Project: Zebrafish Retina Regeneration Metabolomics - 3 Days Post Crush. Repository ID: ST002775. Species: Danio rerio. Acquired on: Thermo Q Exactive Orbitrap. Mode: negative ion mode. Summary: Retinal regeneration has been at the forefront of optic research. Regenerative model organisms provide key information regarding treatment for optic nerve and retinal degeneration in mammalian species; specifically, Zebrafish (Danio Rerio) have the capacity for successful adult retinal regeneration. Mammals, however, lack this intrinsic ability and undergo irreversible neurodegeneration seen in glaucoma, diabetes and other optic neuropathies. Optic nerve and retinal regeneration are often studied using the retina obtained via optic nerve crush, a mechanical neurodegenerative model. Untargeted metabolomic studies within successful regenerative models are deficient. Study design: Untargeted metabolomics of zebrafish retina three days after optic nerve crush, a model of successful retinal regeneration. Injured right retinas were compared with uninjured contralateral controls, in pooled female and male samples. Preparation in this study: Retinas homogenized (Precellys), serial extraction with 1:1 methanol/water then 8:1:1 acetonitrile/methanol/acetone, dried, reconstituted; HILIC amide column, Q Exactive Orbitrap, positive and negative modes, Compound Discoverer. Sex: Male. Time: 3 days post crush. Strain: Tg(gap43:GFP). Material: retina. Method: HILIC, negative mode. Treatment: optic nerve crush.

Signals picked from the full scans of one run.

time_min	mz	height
1.51	373.774	1.3e5
1.51	311.972	1.3e5
1.51	280.768	1.2e5
1.51	196.801	1.2e5
1.51	80.918	1.1e5
1.51	309.974	9.7e4
1.51	380.727	9.2e4
1.51	259.794	8.9e4
1.51	375.772	8.5e4
1.51	371.776	7.4e4
1.51	80.981	7.2e4
1.53	179.844	1.1e6
1.53	147.029	8.9e5
1.53	228.954	6.9e5
1.53	274.823	6.6e5
1.53	276.821	5.4e5
1.53	222.765	4.1e5
1.53	80.917	3.1e5
1.53	209.068	3.1e5
1.53	194.839	2.7e5
1.53	373.103	2.5e5
1.53	198.799	2.4e5
1.53	272.825	2.0e5
1.53	286.732	1.9e5
1.53	278.819	1.9e5
1.53	302.854	1.5e5
1.53	304.852	1.4e5
1.53	247.975	1.2e5
1.53	289.973	1.1e5
1.53	279.778	1.1e5
1.53	233.932	1.1e5
1.53	296.689	1.1e5
1.53	87.709	1.0e5
1.53	257.796	9.8e4
1.53	288.730	9.3e4
1.53	215.971	8.8e4
1.55	176.849	5.0e5
1.55	203.903	4.2e5
1.55	207.899	3.6e5
1.55	224.763	2.9e5
1.55	140.986	2.8e5
1.55	196.837	2.7e5
1.55	284.749	2.1e5
1.55	307.900	2.1e5
1.55	309.898	1.9e5
1.55	220.767	1.8e5
1.55	297.687	1.3e5
1.55	278.770	1.2e5
1.55	199.816	9.7e4
1.55	307.810	8.5e4
1.56	163.935	3.4e5
1.56	115.006	1.2e5
1.56	226.761	9.9e4
1.56	301.943	8.0e4
1.56	212.928	7.5e4
1.56	213.973	7.5e4
1.56	309.808	7.1e4
1.58	99.008	6.2e5
1.60	115.021	4.3e5
1.62	131.034	4.9e5
1.62	287.975	1.2e5
1.62	197.818	8.5e4
1.63	168.041	1.2e5
1.63	162.077	1.1e5
1.63	161.943	8.1e4
1.63	148.033	7.4e4
1.65	200.119	1.1e5
1.65	260.848	1.1e5
1.65	236.921	8.4e4
1.65	213.077	7.6e4
1.67	169.050	8.3e4
1.67	183.139	7.0e4
1.69	136.891	1.2e6
1.69	187.915	6.7e4
1.70	147.029	9.5e5
1.70	227.067	2.8e5
1.70	306.994	2.1e5
1.70	308.992	2.0e5
1.70	262.846	1.3e5
1.70	118.911	1.2e5
1.70	287.089	9.8e4
1.70	174.945	9.8e4
1.70	116.920	8.6e4
1.70	414.070	8.0e4
1.70	318.763	7.6e4
1.70	320.761	7.4e4
1.70	240.784	6.8e4
1.72	158.950	1.3e6
1.72	218.837	6.5e5
1.72	136.877	5.8e5
1.72	207.051	4.4e5
1.72	165.933	3.4e5
1.72	165.894	2.8e5
1.72	174.906	2.5e5
1.72	115.944	2.3e5
1.72	176.904	2.2e5
1.72	173.045	2.2e5
1.72	240.875	1.9e5
1.72	238.877	1.8e5
1.72	162.919	1.8e5
1.72	140.872	1.8e5
1.72	160.921	1.7e5
1.72	164.002	1.6e5
1.72	159.950	1.4e5
1.72	213.038	1.4e5
1.72	227.023	1.1e5
1.72	529.464	7.2e4
1.72	161.943	7.0e4
1.74	263.045	1.4e5
1.76	220.835	5.4e5
1.76	137.024	2.9e5
1.76	318.897	1.1e5
1.76	181.017	6.6e4
1.77	136.891	1.1e6
1.77	138.875	5.2e5
1.77	163.896	3.1e5
1.77	221.835	7.7e4
1.77	227.087	6.8e4
1.79	158.942	2.7e5
1.79	120.908	1.1e5
1.79	176.817	9.5e4
1.79	112.039	8.3e4
1.79	161.942	7.6e4
1.79	256.870	6.9e4
1.81	132.923	7.1e5
1.81	160.935	2.1e5
1.81	412.072	6.6e4
1.83	166.087	8.2e5
1.83	233.103	3.6e5
1.83	298.858	9.8e4
1.83	243.917	9.2e4
1.84	99.925	9.7e5
1.84	126.019	1.1e5
1.86	208.048	1.1e6
1.86	186.113	3.4e5
1.86	100.925	1.5e5
1.86	124.987	1.1e5
1.86	258.965	1.1e5
1.86	215.093	9.9e4
1.86	188.056	7.8e4
1.86	82.953	7.8e4
1.86	173.009	7.3e4
1.86	189.077	6.6e4
1.88	114.948	1.3e6
1.88	137.035	4.6e5
1.88	392.167	1.9e5
1.88	165.019	1.7e5
1.88	256.962	1.5e5
1.88	127.076	9.7e4
1.88	341.052	9.1e4
1.88	196.994	8.9e4
1.88	116.006	7.1e4
1.88	141.030	6.5e4
1.88	370.119	6.5e4
1.89	119.975	1.3e6
1.89	310.903	1.0e6
1.89	131.071	7.4e5
1.89	101.023	6.2e5
1.89	183.006	6.1e5
1.89	292.947	5.9e5
1.89	292.892	5.3e5
1.89	233.924	4.4e5
1.89	314.929	3.9e5
1.89	234.922	3.8e5
1.89	147.011	3.0e5
1.89	196.025	2.8e5
1.89	173.957	2.5e5
1.89	243.161	2.4e5
1.89	235.974	2.2e5
1.89	311.902	1.9e5
1.89	351.222	1.8e5
1.89	368.122	1.8e5
1.89	154.947	1.6e5
1.89	312.900	1.5e5
1.89	208.935	1.3e5
1.89	198.931	1.3e5
1.89	171.066	1.3e5
1.89	293.946	1.3e5
1.89	223.002	1.2e5
1.89	187.097	1.2e5
1.89	374.895	1.1e5
1.89	161.943	1.1e5
1.89	293.892	1.0e5
1.89	392.906	9.9e4
1.89	210.974	9.4e4
1.89	277.182	8.4e4
1.89	221.155	7.8e4
1.89	247.119	7.5e4
1.89	393.229	7.3e4
1.89	152.995	6.6e4
1.91	99.925	1.0e6
1.91	288.995	6.6e5
1.91	286.001	3.4e5
1.91	92.927	3.2e5
1.91	263.950	3.1e5
1.91	190.965	2.2e5
1.91	227.093	2.1e5
1.91	254.962	1.9e5
1.91	127.016	1.7e5
1.91	393.279	1.5e5
1.91	263.941	1.4e5
1.91	163.840	1.3e5
1.91	257.984	9.7e4
1.91	111.030	9.3e4
1.91	328.169	9.3e4
1.91	236.106	9.0e4
1.91	135.030	8.1e4
1.91	255.124	7.3e4
1.91	323.962	7.3e4
1.91	253.013	7.3e4
1.91	152.883	6.9e4
1.93	232.029	1.1e6
1.93	213.017	5.8e5
1.93	127.003	2.3e5
1.93	127.039	2.1e5
1.93	185.003	2.0e5
1.93	294.012	1.2e5
1.93	441.082	1.0e5
1.93	210.931	8.4e4
1.95	177.040	5.4e5
1.95	139.006	1.7e5
1.95	295.071	1.3e5
1.95	100.932	1.0e5
1.95	195.996	1.0e5
1.95	205.035	7.9e4
1.95	152.035	6.7e4
1.95	378.193	6.7e4
1.96	218.044	1.3e6
1.96	159.029	8.1e5
1.96	112.051	6.2e5
1.96	203.056	3.2e5
1.96	193.999	3.0e5
1.96	215.014	2.2e5
1.96	176.032	1.1e5
1.96	85.011	9.0e4
1.96	234.018	8.0e4
1.96	213.113	7.9e4
1.96	116.914	6.5e4
1.98	131.071	8.3e5
1.98	130.956	5.1e5
1.98	373.079	2.1e5
1.98	181.050	1.7e5
1.98	137.037	1.3e5
1.98	116.941	9.5e4
1.98	124.001	7.5e4
1.98	223.997	7.0e4
1.98	233.032	6.8e4
1.98	169.025	6.6e4
2.00	365.151	4.3e5
2.00	193.037	1.8e5
2.00	191.108	1.1e5
2.00	92.049	1.0e5
2.00	119.985	7.5e4
2.02	309.171	7.0e4
2.02	201.077	7.0e4
2.03	329.153	2.5e5
2.03	157.050	1.6e5
2.03	238.870	7.9e4
2.05	132.923	8.9e5
2.05	236.060	1.9e5
2.05	265.948	1.1e5
2.07	147.019	4.3e5
2.09	292.087	1.6e5
2.09	183.027	1.3e5
2.09	142.943	1.1e5
2.09	83.013	6.9e4
2.09	135.030	6.5e4
2.10	99.925	9.7e5
2.10	129.055	8.7e5
2.10	186.103	8.2e5
2.10	182.988	8.1e5
2.10	161.108	3.4e5
2.10	150.889	1.2e5
2.10	166.014	1.2e5
2.10	177.103	7.8e4
2.10	233.940	7.5e4
2.10	290.970	7.0e4
2.12	119.061	1.9e5
2.12	148.061	1.5e5
2.12	124.971	1.0e5
2.12	158.072	8.8e4
2.12	249.114	8.1e4
2.12	174.978	7.8e4
2.12	237.871	6.6e4
2.14	121.943	1.5e5
2.16	94.924	2.0e5
2.16	161.009	1.0e5
2.16	128.034	7.5e4
2.17	115.920	7.7e5
2.17	331.150	8.9e4
2.19	119.946	4.1e5
2.21	234.063	1.3e6
2.21	99.008	8.5e5
2.21	106.040	4.7e5
2.21	141.967	1.0e5
2.21	240.871	8.0e4
2.21	196.011	7.2e4
2.23	171.042	3.4e5
2.23	178.073	1.6e5
2.23	138.910	1.3e5
2.23	173.040	1.0e5
2.23	221.034	8.6e4
2.23	216.945	6.6e4
2.23	297.060	6.6e4
2.24	195.087	1.1e6
2.24	99.925	9.8e5
2.24	136.891	9.5e5
2.24	151.039	8.2e5
2.24	288.930	5.0e5
2.24	189.004	2.4e5
2.24	125.046	1.9e5
2.24	189.139	1.4e5
2.24	379.253	1.2e5
2.24	291.201	8.9e4
2.24	74.961	8.9e4
2.24	153.055	8.3e4
2.24	227.129	7.7e4
2.26	132.923	9.3e5
2.26	159.066	2.4e5
2.26	243.917	1.5e5
2.26	107.049	1.0e5
2.26	119.044	8.2e4
2.26	356.172	8.0e4
2.28	305.216	7.1e4
2.30	147.092	3.1e5
2.30	224.060	1.9e5
2.30	133.923	1.3e5
2.30	352.214	1.2e5
2.30	222.901	8.4e4
2.30	243.010	7.4e4
2.31	135.043	6.2e5
2.31	82.029	3.4e5
2.31	135.065	3.0e5
2.31	134.043	2.6e5
2.31	215.971	1.8e5
2.31	245.103	1.5e5
2.31	129.022	1.2e5
2.31	155.874	7.8e4
2.31	201.113	6.6e4
2.33	118.040	1.2e6
2.33	251.984	3.7e5
2.33	234.973	1.6e5
2.33	393.920	1.3e5
2.33	256.870	9.0e4
2.33	190.973	8.7e4
2.33	107.035	8.0e4
2.35	197.043	6.4e5
2.35	172.020	5.1e5
2.35	229.145	3.7e5
2.35	158.942	3.6e5
2.35	134.049	3.1e5
2.35	159.066	2.8e5
2.35	293.994	2.2e5
2.35	115.949	1.8e5
2.35	156.921	1.5e5
2.35	161.943	9.2e4
2.35	231.978	8.4e4
2.37	170.939	7.5e4
2.37	158.918	7.3e4
2.37	116.914	7.2e4
2.38	333.899	2.5e5
2.38	216.898	1.2e5
2.38	154.036	6.8e4
2.40	132.923	9.3e5
2.40	95.024	4.3e5
2.40	190.018	3.4e5
2.40	213.973	1.6e5
2.40	101.980	8.3e4
2.42	99.925	9.1e5
2.42	177.041	2.1e5
2.42	219.064	1.6e5
2.42	193.098	1.3e5
2.42	157.947	9.3e4
2.42	213.880	9.2e4
2.42	187.061	8.4e4
2.42	171.077	7.7e4
2.42	269.213	6.8e4
2.44	258.865	7.8e5
2.44	256.847	5.4e5
2.44	201.906	4.3e5
2.44	138.055	1.8e5
2.44	146.965	1.5e5
2.44	171.027	1.2e5
2.44	170.996	1.1e5
2.44	234.820	9.6e4
2.44	173.118	9.6e4
2.44	94.004	9.4e4
2.44	157.005	9.0e4
2.44	249.968	8.6e4
2.45	135.075	5.7e5
2.45	234.976	3.2e5
2.45	183.060	1.3e5
2.45	223.927	9.1e4
2.45	272.933	8.5e4
2.49	184.000	2.9e5
2.49	289.930	7.3e4
2.49	234.922	7.3e4
2.51	206.942	5.5e5
2.51	136.051	3.4e5
2.51	128.009	2.8e5
